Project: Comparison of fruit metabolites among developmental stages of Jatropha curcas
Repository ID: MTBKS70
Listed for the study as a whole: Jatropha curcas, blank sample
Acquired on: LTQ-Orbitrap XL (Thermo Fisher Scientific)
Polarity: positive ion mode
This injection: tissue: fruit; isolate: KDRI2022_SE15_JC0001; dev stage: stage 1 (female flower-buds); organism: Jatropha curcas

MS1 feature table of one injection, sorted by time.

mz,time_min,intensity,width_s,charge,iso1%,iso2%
978.387,15.58,1.3e5,11,1,58,-
935.752,15.58,1.3e5,7,2,85,-
401.155,15.58,1.0e5,9,-,-,-
413.155,15.58,9.9e4,11,-,-,-
581.626,15.58,9.0e4,9,2,46,-
209.058,15.58,8.8e4,11,-,-,-
440.077,15.61,3.7e5,14,1,18,-
225.047,15.61,2.9e5,14,2,23,-
394.071,15.61,2.5e5,14,1,18,-
208.064,15.61,2.4e5,11,-,-,-
1008.132,15.61,1.5e5,11,1,46,23
727.208,15.61,1.1e5,11,1,36,-
302.207,15.61,9.1e4,9,-,-,-
233.033,15.61,8.1e4,14,-,-,-
995.470,15.64,1.6e5,14,2,66,-
481.204,15.64,1.3e5,7,-,-,-
242.024,15.64,9.0e4,16,-,-,-
315.071,15.70,4.3e5,9,-,-,-
231.170,15.70,3.7e5,9,-,-,-
801.078,15.70,2.8e5,57,1,44,-
850.131,15.70,2.5e5,11,1,42,10
304.186,15.70,1.4e5,9,-,-,-
502.119,15.70,1.1e5,9,1,18,-
290.171,15.70,9.7e4,9,-,-,-
329.086,15.70,8.9e4,7,-,-,-
481.097,15.70,8.9e4,9,-,-,-
481.061,15.70,8.4e4,36,-,-,-
549.192,15.73,1.6e5,9,1,23,-
224.078,15.73,1.3e5,8,-,-,-
499.071,15.73,1.1e5,41,-,-,-
332.134,15.76,3.4e5,8,-,-,-
584.205,15.76,1.5e5,8,-,-,-
274.176,15.76,1.1e5,10,-,-,-
243.134,15.79,3.5e5,10,-,-,-
899.202,15.79,2.0e5,10,1,53,-
375.187,15.79,1.7e5,10,-,-,-
704.185,15.79,1.6e5,8,-,-,-
218.060,15.79,1.4e5,164,-,-,-
318.202,15.79,9.7e4,10,-,-,-
173.081,15.82,1.6e5,6,-,-,-
